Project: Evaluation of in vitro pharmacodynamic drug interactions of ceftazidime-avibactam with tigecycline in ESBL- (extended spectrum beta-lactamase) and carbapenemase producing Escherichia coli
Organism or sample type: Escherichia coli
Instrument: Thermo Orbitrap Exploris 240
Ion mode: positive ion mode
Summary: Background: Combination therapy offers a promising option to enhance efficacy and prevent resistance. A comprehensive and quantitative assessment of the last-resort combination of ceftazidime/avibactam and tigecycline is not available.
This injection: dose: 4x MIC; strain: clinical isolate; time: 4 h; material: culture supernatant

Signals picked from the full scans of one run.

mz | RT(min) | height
536.2376 | 9.68 | 6.4e5
416.2138 | 9.70 | 1.1e6
289.1503 | 9.70 | 8.6e5
76.0391 | 9.71 | 2.8e6
355.1974 | 9.71 | 2.4e6
244.1654 | 9.71 | 2.0e6
205.1181 | 9.71 | 9.4e5
227.1389 | 9.71 | 7.3e5
416.2865 | 9.71 | 6.5e5
104.0705 | 9.73 | 6.5e6
150.0582 | 9.73 | 4.7e6
318.1656 | 9.73 | 2.9e6
501.3138 | 9.73 | 9.0e5
575.3026 | 9.73 | 8.7e5
241.1181 | 9.74 | 1.3e6
259.1419 | 9.74 | 1.2e6
272.1715 | 9.74 | 5.8e5
203.1137 | 9.76 | 2.2e6
340.1872 | 9.76 | 2.1e6
267.1085 | 9.76 | 1.4e6
560.3032 | 9.76 | 6.9e5
328.1976 | 9.77 | 2.0e6
331.1722 | 9.77 | 1.9e6
206.1021 | 9.77 | 1.4e6
288.1744 | 9.77 | 6.7e5
74.0599 | 9.79 | 2.6e6
311.1347 | 9.79 | 8.9e5
357.1878 | 9.80 | 2.8e6
553.8006 | 9.80 | 1.9e6
536.3185 | 9.80 | 1.4e6
427.1820 | 9.80 | 1.1e6
386.2526 | 9.80 | 9.7e5
217.1545 | 9.80 | 9.4e5
430.1928 | 9.80 | 9.2e5
301.1503 | 9.80 | 8.0e5
192.0865 | 9.80 | 7.8e5
217.1181 | 9.80 | 5.8e5
287.1711 | 9.82 | 4.5e6
288.2027 | 9.82 | 4.1e6
173.0919 | 9.82 | 4.1e6
511.2505 | 9.82 | 3.9e6
246.1447 | 9.82 | 2.9e6
303.1660 | 9.82 | 1.7e6
243.1450 | 9.82 | 1.2e6
269.1529 | 9.82 | 8.6e5
457.2402 | 9.82 | 5.7e5
203.1025 | 9.83 | 2.6e6
304.1500 | 9.83 | 1.9e6
598.3186 | 9.83 | 9.1e5
617.3608 | 9.83 | 8.4e5
129.0657 | 9.83 | 6.5e5
193.6300 | 9.83 | 6.1e5
147.0763 | 9.85 | 6.0e5
118.0861 | 9.86 | 7.2e6
74.0599 | 9.86 | 2.7e6
616.2927 | 9.86 | 1.8e6
90.0548 | 9.88 | 6.0e6
465.2009 | 9.88 | 2.3e6
265.0851 | 9.89 | 4.5e6
261.1443 | 9.89 | 1.1e6
275.1235 | 9.89 | 1.0e6
274.1396 | 9.89 | 1.0e6
459.2445 | 9.89 | 8.4e5
410.1918 | 9.89 | 7.0e5
158.1174 | 9.89 | 6.2e5
486.2554 | 9.89 | 6.0e5
233.1130 | 9.91 | 4.8e6
376.1711 | 9.91 | 3.7e6
298.1870 | 9.91 | 2.7e6
287.1478 | 9.91 | 2.0e6
274.1759 | 9.91 | 1.7e6
370.1581 | 9.91 | 1.3e6
626.3130 | 9.91 | 1.2e6
175.1076 | 9.91 | 1.2e6
186.6251 | 9.91 | 1.1e6
473.1875 | 9.91 | 7.0e5
287.1347 | 9.91 | 6.8e5
327.1660 | 9.91 | 6.6e5
201.1232 | 9.91 | 6.4e5
483.2556 | 9.93 | 2.0e6
468.2083 | 9.93 | 2.0e6
437.2503 | 9.93 | 1.2e6
86.0963 | 9.94 | 7.4e6
390.1868 | 9.94 | 3.0e6
408.1761 | 9.94 | 2.1e6
594.2976 | 9.94 | 6.0e5
150.0581 | 9.96 | 5.0e6
269.1529 | 9.96 | 9.2e5
274.1870 | 9.96 | 9.2e5
186.1235 | 9.97 | 6.8e6
423.2598 | 9.97 | 5.7e6
161.0919 | 9.97 | 4.7e6
170.0922 | 9.97 | 2.2e6
156.0766 | 9.97 | 1.4e6
269.1505 | 9.97 | 1.3e6
488.3074 | 9.97 | 7.7e5
90.0548 | 10.00 | 5.1e6
269.1104 | 10.03 | 4.2e6
284.1713 | 10.03 | 1.6e6
533.2324 | 10.03 | 6.3e5
72.0807 | 10.05 | 5.3e6
173.0919 | 10.05 | 2.0e6
258.1559 | 10.05 | 1.0e6
229.1180 | 10.05 | 9.8e5
260.1967 | 10.05 | 8.2e5
515.2319 | 10.05 | 6.8e5
493.2498 | 10.06 | 5.8e6
334.1605 | 10.06 | 4.1e6
256.1483 | 10.06 | 3.9e6
148.0603 | 10.06 | 3.2e6
269.1130 | 10.06 | 3.1e6
446.2968 | 10.06 | 2.8e6
475.2393 | 10.06 | 2.5e6
248.1260 | 10.06 | 1.7e6
537.2185 | 10.06 | 1.5e6
580.2817 | 10.06 | 1.3e6
72.0794 | 10.06 | 1.2e6
624.2975 | 10.06 | 7.2e5
285.0843 | 10.06 | 7.0e5
356.1423 | 10.06 | 6.5e5
72.0806 | 10.08 | 5.3e6
304.1499 | 10.08 | 6.6e5
120.0653 | 10.10 | 6.9e6
150.0581 | 10.10 | 4.4e6
74.0599 | 10.10 | 1.9e6
244.1655 | 10.10 | 7.5e5
190.1184 | 10.11 | 2.1e6
313.0791 | 10.11 | 9.7e5
414.2091 | 10.11 | 8.6e5
118.0861 | 10.13 | 7.2e6
458.2968 | 10.13 | 7.9e5
133.0606 | 10.13 | 6.9e5
104.0704 | 10.14 | 4.4e6
106.0497 | 10.14 | 1.7e6
751.3717 | 10.14 | 1.2e6
388.1347 | 10.16 | 7.4e5
110.0568 | 10.17 | 6.6e5
60.0443 | 10.17 | 6.2e5
191.1025 | 10.19 | 2.7e6
74.0599 | 10.19 | 2.0e6
179.1283 | 10.19 | 2.0e6
587.2596 | 10.19 | 1.6e6
410.1553 | 10.19 | 7.5e5
358.2464 | 10.19 | 6.7e5
120.0653 | 10.20 | 6.5e6
345.2493 | 10.20 | 1.8e6
457.2401 | 10.20 | 1.7e6
269.1506 | 10.22 | 1.5e6
354.2133 | 10.22 | 6.6e5
270.1809 | 10.23 | 4.4e6
216.0865 | 10.23 | 7.1e5
568.2717 | 10.25 | 4.0e6
251.1501 | 10.25 | 3.1e6
525.3388 | 10.25 | 2.2e6
291.1424 | 10.25 | 2.0e6
346.0544 | 10.25 | 1.2e6
561.7979 | 10.25 | 1.1e6
608.2663 | 10.25 | 5.7e5
390.1868 | 10.26 | 2.6e6
412.1840 | 10.26 | 9.4e5
329.1817 | 10.26 | 5.8e5
272.1350 | 10.28 | 4.6e6
270.1577 | 10.28 | 3.1e6
156.0767 | 10.28 | 2.6e6
110.0712 | 10.28 | 6.3e5
537.2660 | 10.28 | 6.2e5
67.2906 | 10.28 | 5.9e5
269.1514 | 10.30 | 1.8e6
331.1608 | 10.30 | 6.7e5
269.1681 | 10.31 | 1.7e6
555.2291 | 10.31 | 1.4e6
568.2599 | 10.31 | 9.8e5
245.1237 | 10.31 | 7.3e5
513.2661 | 10.31 | 6.1e5
516.3132 | 10.33 | 1.7e6
403.2185 | 10.33 | 7.1e5
502.2503 | 10.34 | 3.4e6
489.2187 | 10.34 | 2.7e6
246.1102 | 10.34 | 1.9e6
515.2817 | 10.34 | 1.8e6
70.0638 | 10.34 | 1.4e6
591.2974 | 10.34 | 1.3e6
536.3072 | 10.34 | 1.0e6
343.1720 | 10.34 | 7.1e5
600.2176 | 10.34 | 5.9e5
61.2787 | 10.34 | 5.8e5
148.0603 | 10.34 | 5.8e5
70.0650 | 10.36 | 6.0e6
578.2660 | 10.36 | 2.2e6
267.0950 | 10.36 | 1.5e6
755.3551 | 10.36 | 9.9e5
118.0861 | 10.37 | 7.1e6
460.3125 | 10.37 | 6.4e6
150.0581 | 10.37 | 5.0e6
356.1425 | 10.37 | 7.4e5
420.1850 | 10.39 | 6.6e5
168.0765 | 10.40 | 2.1e6
475.2395 | 10.40 | 1.4e6
361.1715 | 10.40 | 6.5e5
428.2104 | 10.40 | 6.3e5
